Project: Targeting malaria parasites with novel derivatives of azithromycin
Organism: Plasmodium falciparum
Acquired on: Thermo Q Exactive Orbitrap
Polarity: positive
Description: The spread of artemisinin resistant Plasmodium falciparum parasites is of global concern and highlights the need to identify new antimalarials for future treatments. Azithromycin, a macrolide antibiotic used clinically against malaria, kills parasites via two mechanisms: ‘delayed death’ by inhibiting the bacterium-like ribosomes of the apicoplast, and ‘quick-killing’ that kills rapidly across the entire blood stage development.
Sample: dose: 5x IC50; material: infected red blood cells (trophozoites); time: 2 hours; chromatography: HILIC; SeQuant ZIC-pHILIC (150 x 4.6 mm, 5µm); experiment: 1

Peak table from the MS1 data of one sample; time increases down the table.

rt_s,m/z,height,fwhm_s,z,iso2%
1449,175.135,4.1e4,29,-,-
1452,197.101,5.9e4,25,-,-
1453,176.116,6.2e4,30,-,-
1453,300.203,3.0e4,4,-,-
1459,100.112,2.7e4,11,-,-
1470,97.991,6.7e4,22,-,-
1483,100.112,2.6e4,58,-,-
1496,97.991,6.8e4,31,-,-
1546,97.991,7.5e4,49,-,-
1566,97.991,7.6e4,29,-,-
1579,96.957,2.7e4,109,-,-
1587,471.352,2.7e4,10,-,-
1595,340.261,4.1e4,7,-,-
1597,97.991,7.9e4,14,-,-
1597,139.018,4.9e4,378,-,-
1608,97.991,7.4e4,5,-,-
1611,97.991,7.3e4,8,-,-
1620,97.991,7.1e4,23,-,-
1630,212.128,2.5e4,11,-,-
1632,238.898,2.6e4,13,-,-
1634,162.929,8.4e4,88,-,-
1634,96.957,2.9e4,9,-,-
1637,202.922,8.9e4,27,-,-
1637,268.893,6.8e4,23,-,-
1637,186.944,2.6e4,23,-,-
1641,212.078,3.5e4,27,-,-
1641,268.154,2.5e4,8,-,-
1643,212.112,3.4e4,27,-,-
1644,97.991,3.4e4,6,-,-
1644,313.219,2.7e4,14,-,-
1644,139.050,2.5e4,16,-,-
1645,161.096,1.6e5,26,1,-
1645,413.791,2.9e4,6,-,-
1646,183.065,1.5e5,18,-,-
1646,168.946,5.6e4,20,-,-
1646,212.129,4.7e4,16,-,-
1646,156.077,4.7e4,21,-,-
1646,212.055,4.1e4,6,-,-
1646,234.917,3.9e4,8,-,-
1646,350.267,3.4e4,15,-,-
1647,268.190,1.2e5,302,-,-
1647,227.267,3.2e4,8,-,-
1647,173.165,2.7e4,3,-,-
1647,300.265,2.7e4,10,-,-
1648,221.117,1.2e5,18,-,-
1648,186.912,4.4e4,12,-,-
1649,239.128,2.2e5,19,1,-
1649,294.206,1.4e5,26,-,-
1649,413.288,1.1e5,7,-,-
1649,277.180,8.9e4,16,-,-
1649,203.107,7.9e4,16,-,-
1649,164.930,7.7e4,10,-,-
1650,312.217,1.5e5,17,-,-
1650,165.055,1.3e5,16,-,-
1650,257.152,6.4e4,9,-,-
1650,118.086,4.5e4,10,-,-
1651,317.172,8.4e4,15,-,-
1651,137.046,7.4e4,5,-,-
1651,227.145,7.3e4,7,-,-
1651,212.074,7.0e4,13,-,-
1652,167.034,2.0e5,10,-,-
1652,302.565,6.7e4,6,3,-
1652,236.164,6.5e4,11,-,-
1652,415.245,5.2e4,11,-,-
1652,167.107,4.1e4,12,-,-
1652,330.008,4.0e4,6,-,-
1652,150.112,3.8e4,11,-,-
1653,459.271,6.6e4,20,-,-
1653,308.091,5.7e4,13,-,-
1653,196.105,2.6e4,13,-,-
1653,209.154,1.2e5,17,-,-
1653,526.373,1.1e5,7,-,-
1653,503.297,7.9e4,17,-,-
1653,412.796,5.5e4,7,-,-
1653,177.091,4.2e4,237,-,-
1653,235.169,3.5e4,11,-,-
1653,250.051,3.3e4,14,-,-
1653,128.070,2.9e4,13,-,-
1654,159.157,1.0e5,10,-,-
1654,177.127,9.0e4,20,-,-
1654,144.144,3.2e4,6,-,-
1654,235.080,2.8e4,10,-,-
1654,166.086,2.6e4,5,-,-
1655,218.183,1.2e5,7,-,-
1655,88.076,2.6e4,7,-,-
1656,349.766,2.1e5,13,-,-
1656,234.206,8.1e4,13,-,-
1656,230.174,7.0e4,7,-,-
1656,152.057,6.9e4,22,-,-
1656,284.961,6.6e4,14,-,-
1656,91.054,3.9e4,8,-,-
1656,463.353,3.7e4,7,-,-
1656,155.143,3.1e4,11,-,-
1656,153.091,2.9e4,8,-,-
1657,102.091,1.2e5,11,-,-
1657,312.253,1.1e5,10,-,-
1657,273.236,9.7e4,9,-,-
1657,210.168,9.2e4,8,-,-
1657,286.958,9.0e4,9,-,-
1657,252.109,8.7e4,6,-,-
